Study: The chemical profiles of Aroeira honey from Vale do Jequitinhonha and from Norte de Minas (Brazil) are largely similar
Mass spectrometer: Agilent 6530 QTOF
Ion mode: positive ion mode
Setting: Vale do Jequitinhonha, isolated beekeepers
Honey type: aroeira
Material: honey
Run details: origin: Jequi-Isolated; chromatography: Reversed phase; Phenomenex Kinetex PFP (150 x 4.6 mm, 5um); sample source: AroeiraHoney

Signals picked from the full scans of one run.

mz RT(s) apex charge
343.170 629 3.0e3 -
263.125 629 2.7e3 -
200.059 629 2.5e3 -
273.100 629 2.4e3 -
291.111 629 2.4e3 -
335.101 629 2.1e3 -
219.059 629 1.5e3 -
195.056 629 1.4e3 -
393.111 629 1.4e3 -
353.301 629 1.2e3 -
123.115 629 4.3e3 -
167.059 629 3.3e3 -
197.070 629 2.5e3 -
312.164 629 2.0e3 -
111.079 629 1.6e3 -
345.151 629 1.4e3 -
353.152 629 1.4e3 -
179.056 629 1.4e3 -
213.064 630 2.7e3 -
287.109 630 1.9e3 -
393.105 630 1.7e3 -
124.990 630 1.4e3 -
150.126 630 1.3e3 -
328.142 630 1.5e3 -
539.267 630 1.5e3 -
167.033 630 1.4e3 -
138.089 631 2.5e3 -
148.074 631 1.3e3 -
271.084 631 1.3e3 -
374.195 631 3.0e3 1
153.088 631 1.3e3 -
377.214 631 1.3e3 -
191.140 631 1.1e3 -
209.152 632 3.4e3 -
355.127 632 2.9e3 -
249.143 632 2.1e3 -
125.095 632 1.6e3 -
265.020 632 1.5e3 -
303.178 632 1.3e3 -
213.107 632 1.2e3 -
197.047 633 3.3e3 -
384.183 633 1.5e3 -
289.125 633 1.4e3 -
199.063 633 2.0e3 -
303.174 633 1.6e3 -
311.102 634 5.1e3 -
179.140 634 2.7e3 -
427.148 634 1.6e3 -
376.129 634 1.1e3 -
244.940 635 2.0e3 -
134.891 635 1.2e3 -
210.123 635 3.0e3 -
241.137 635 1.2e3 -
217.104 636 1.7e3 -
139.072 636 1.7e3 -
245.082 636 1.1e3 -
155.068 636 1.1e3 -
271.087 636 1.6e3 -
369.153 636 1.5e3 -
111.042 636 1.4e3 -
212.142 636 1.3e3 -
173.077 637 3.0e3 -
281.091 637 2.7e3 -
241.940 637 2.5e3 -
371.159 637 2.3e3 -
515.152 637 1.6e3 -
261.121 637 1.4e3 -
388.128 637 1.2e3 -
339.131 638 5.2e3 1
363.120 638 2.8e3 -
265.024 638 1.7e3 -
123.043 638 1.3e3 -
348.130 638 1.1e3 -
194.116 638 1.1e3 -
209.007 638 1.1e3 -
165.052 638 2.9e3 -
269.074 638 2.6e3 -
256.964 638 2.5e3 -
302.990 638 2.4e3 -
391.281 638 1.9e3 -
225.014 638 1.7e3 -
460.271 638 1.7e3 -
293.125 638 1.2e3 -
289.121 638 1.2e3 -
177.019 639 5.4e3 -
189.048 639 5.0e3 1
240.990 639 4.0e3 -
356.102 639 4.0e3 -
379.104 639 2.6e3 1
133.098 639 2.6e3 -
266.992 639 2.5e3 -
106.038 639 1.7e3 -
391.075 639 1.7e3 -
193.119 639 1.2e3 -
211.126 639 1.2e3 -
279.158 639 1.2e3 -
258.960 639 1.1e3 -
347.120 639 3.3e3 -
517.223 639 2.7e3 1
401.106 639 2.4e3 -
407.133 639 2.1e3 -
175.004 639 1.4e3 -
150.088 639 1.3e3 -
353.298 639 1.3e3 -
943.992 639 1.3e3 -
150.108 639 1.2e3 -
364.124 639 1.2e3 -
179.138 640 2.9e3 1
201.119 640 1.1e3 -
346.151 640 1.1e3 -
110.066 641 1.5e3 -
191.101 641 1.5e3 -
387.149 641 1.3e3 -
291.112 641 1.1e3 -
120.077 641 3.2e3 -
327.138 641 3.0e3 -
123.096 641 2.9e3 -
118.914 641 1.9e3 -
437.166 641 1.5e3 -
303.143 641 1.4e3 -
150.124 641 1.3e3 -
317.115 641 1.3e3 -
241.094 641 1.2e3 -
210.121 642 2.2e3 -
515.206 642 1.3e3 -
105.032 642 1.2e3 -
325.055 642 1.1e3 -
329.168 642 2.3e3 -
353.152 642 2.1e3 -
151.109 642 1.9e3 -
313.154 642 1.7e3 -
245.103 642 1.5e3 -
309.124 642 1.2e3 -
293.135 642 1.2e3 -
383.122 643 4.0e3 1
263.086 643 3.8e3 -
379.097 643 2.4e3 -
421.148 643 1.5e3 -
564.356 643 1.4e3 -
547.328 643 1.2e3 -
265.052 643 3.6e3 1
134.068 643 3.2e3 -
105.067 643 2.9e3 -
161.056 643 2.5e3 -
109.009 643 2.2e3 -
324.131 643 1.9e3 -
221.088 643 1.6e3 -
245.073 643 1.6e3 -
120.053 643 1.5e3 -
533.216 643 1.2e3 -
416.125 643 1.2e3 -
221.009 643 1.2e3 -
207.029 644 5.4e3 1
151.072 644 4.8e3 -
281.031 644 4.2e3 -
135.077 644 3.1e3 -
179.066 644 2.5e3 -
453.079 644 2.2e3 -
119.046 644 2.1e3 -
627.173 644 2.0e3 -
401.173 644 1.9e3 1
107.046 644 1.8e3 -
286.974 644 1.4e3 -
103.051 644 1.3e3 -
211.022 644 1.2e3 -
190.046 644 1.1e3 -
297.003 644 1.1e3 -
369.145 644 5.2e3 1
123.077 644 2.3e3 -
118.039 644 1.7e3 -
333.001 644 1.6e3 -
220.093 644 1.6e3 -
279.155 644 1.5e3 -
447.071 644 1.3e3 -
292.984 644 1.2e3 -
515.153 644 1.1e3 -
409.125 644 1.1e3 -
387.157 645 2.2e3 -
365.107 645 1.7e3 -
250.996 645 1.3e3 -
221.036 645 1.1e3 -
189.062 645 3.0e3 -
150.123 645 1.4e3 -
144.098 645 1.3e3 -
239.053 645 1.2e3 -
331.105 645 1.1e3 -
311.098 645 1.1e3 -
287.108 645 1.1e3 -
285.121 646 4.3e3 -
244.938 646 2.0e3 -
260.020 646 2.3e3 -
145.072 646 1.7e3 -
280.094 646 1.5e3 -
136.110 646 1.3e3 -
176.067 647 4.9e3 -
371.121 647 2.4e3 -
198.048 647 2.1e3 -
214.014 647 2.1e3 -
265.099 647 2.0e3 -
257.098 647 1.4e3 -
141.955 647 1.3e3 -
531.197 647 1.1e3 -
118.083 647 3.2e3 -
363.131 647 2.8e3 -
373.179 647 2.4e3 -
547.197 647 2.3e3 -
346.122 647 1.6e3 -
286.123 647 1.3e3 -
348.084 647 1.2e3 -
247.091 648 4.2e3 -
223.091 648 2.0e3 -
261.120 648 1.6e3 -
348.119 648 1.2e3 -
179.102 648 3.3e3 -
249.136 648 1.7e3 -
399.146 648 1.4e3 -
186.145 648 1.2e3 -
148.072 648 1.1e3 -
135.043 648 1.1e3 -
449.175 649 4.2e3 -
147.077 649 1.2e3 -
399.140 649 1.1e3 -
150.088 650 4.3e3 -
179.066 650 2.5e3 -
165.086 650 2.4e3 -
177.124 650 1.9e3 -
127.034 650 1.5e3 -
260.088 650 1.3e3 -
196.093 650 1.3e3 -
187.106 650 1.5e3 -
515.150 650 1.4e3 -
245.111 651 5.0e3 1
307.082 651 1.9e3 -
135.113 651 1.8e3 -
163.109 651 1.8e3 -
271.112 651 1.7e3 -
181.118 651 1.2e3 -
205.119 651 5.1e3 1
111.077 651 2.2e3 -
277.094 651 1.6e3 -
407.127 651 1.4e3 -
269.128 651 1.3e3 -
186.147 651 1.3e3 -
183.099 651 1.3e3 -
125.092 651 1.2e3 -
317.110 651 1.2e3 -
122.061 651 1.1e3 -
102.126 652 2.6e3 -
428.104 652 1.3e3 -
400.216 652 1.1e3 -
315.149 652 2.1e3 -
146.057 652 1.2e3 -
150.118 652 1.1e3 -
232.129 653 2.8e3 -
471.179 653 1.7e3 -
409.090 653 1.7e3 -
409.177 653 1.3e3 -
278.080 653 1.1e3 -
427.096 654 4.4e3 -
365.111 654 3.6e3 -
401.112 654 2.6e3 -
346.156 654 1.6e3 -
109.073 654 1.5e3 -
217.081 654 1.2e3 -
381.142 654 3.6e3 -
275.136 654 2.6e3 -
229.130 654 1.7e3 -
282.122 654 1.7e3 -
257.067 654 1.4e3 -
136.108 654 1.3e3 -
387.188 654 1.3e3 -
268.060 654 1.2e3 -
439.183 655 3.2e3 1
333.150 655 3.1e3 1
409.086 655 2.1e3 -
341.148 655 1.3e3 -
175.003 655 4.4e3 -
372.214 655 2.7e3 -
217.043 655 2.1e3 -
121.097 655 1.8e3 -
241.100 655 1.5e3 -
341.154 655 1.5e3 -
109.061 655 1.4e3 -
545.180 655 1.3e3 -
363.164 655 1.3e3 -
200.052 655 1.3e3 -
441.802 655 1.1e3 -
195.098 656 2.9e3 -
253.100 656 2.2e3 -
221.042 656 1.2e3 -
244.119 656 1.2e3 -
249.105 656 1.1e3 -
369.059 656 1.3e3 -
134.889 656 1.2e3 -
217.102 656 1.2e3 -
279.120 656 1.2e3 -
399.139 656 1.1e3 -
549.212 657 1.4e3 -
504.298 657 1.1e3 -
327.140 657 3.8e3 -
347.200 657 3.5e3 -
309.128 657 2.6e3 -
401.171 657 1.9e3 -
126.965 657 1.3e3 -
155.103 657 1.2e3 -
369.149 658 5.3e3 1
613.339 658 4.2e3 1
427.099 658 4.0e3 -
318.162 658 2.3e3 -
281.066 658 2.3e3 -
167.103 658 2.2e3 -
201.119 658 1.7e3 -
265.093 658 1.4e3 -
284.123 658 3.4e3 -
238.119 658 2.6e3 -
329.162 658 2.6e3 -
315.155 658 2.1e3 -
407.129 658 2.0e3 -
401.177 658 1.9e3 -
545.175 658 1.4e3 -
282.109 658 1.2e3 -
389.146 659 3.7e3 -
349.097 659 3.6e3 1
376.082 659 2.5e3 -
136.111 659 1.5e3 -
318.158 659 1.4e3 -
257.099 659 1.3e3 -
351.131 659 1.1e3 -
325.101 659 5.0e3 1
360.109 659 2.8e3 -
344.131 659 2.7e3 -
365.099 659 2.7e3 1
203.102 659 2.6e3 -
360.174 659 2.2e3 -
227.104 659 1.9e3 -
287.140 659 1.9e3 -
233.115 659 1.8e3 -
371.032 659 1.5e3 -
197.113 659 1.4e3 -
219.095 659 1.2e3 -
163.070 659 1.2e3 -
221.113 659 1.2e3 -
245.114 660 3.5e3 -
333.154 660 3.0e3 -
205.082 660 2.6e3 -
317.152 660 2.5e3 -
241.065 660 1.7e3 -
193.046 660 1.7e3 -
293.130 660 1.5e3 -
256.105 660 1.4e3 -
177.086 660 1.4e3 -
175.111 660 1.2e3 -
449.177 660 2.5e3 1
373.176 660 1.7e3 -
280.150 660 1.7e3 -
234.144 660 1.5e3 -
428.100 660 1.3e3 -
279.113 660 1.2e3 -
249.103 660 1.1e3 -
167.066 660 1.1e3 -
372.167 660 1.1e3 -
123.094 661 4.2e3 -
329.166 661 1.8e3 -
159.078 661 1.5e3 -
170.993 661 1.4e3 -
311.141 661 1.1e3 -
109.063 661 1.9e3 -
453.341 661 1.3e3 -
158.056 661 1.3e3 -
475.322 661 1.3e3 -
162.110 661 1.2e3 -
321.127 662 4.5e3 1
187.083 662 3.8e3 -
507.211 662 1.4e3 -
111.088 662 1.2e3 -
247.127 662 3.0e3 -
281.133 662 2.4e3 -
347.196 662 2.2e3 -
137.960 662 1.2e3 -
188.066 662 1.2e3 -
158.992 662 1.2e3 -
210.120 662 1.1e3 -
261.038 662 1.1e3 -
275.114 663 1.4e3 -
126.962 663 1.1e3 -
299.104 663 1.1e3 -
408.153 663 1.8e3 -
344.147 664 3.0e3 -
185.066 664 3.0e3 -
516.210 664 2.2e3 -
223.092 664 1.2e3 -
395.195 664 1.2e3 -
207.027 664 1.1e3 -
268.062 664 1.1e3 -
323.135 664 3.9e3 -
209.105 664 3.4e3 -
265.019 664 1.5e3 -
344.104 664 1.3e3 -
167.031 664 1.3e3 -
261.126 664 1.1e3 -
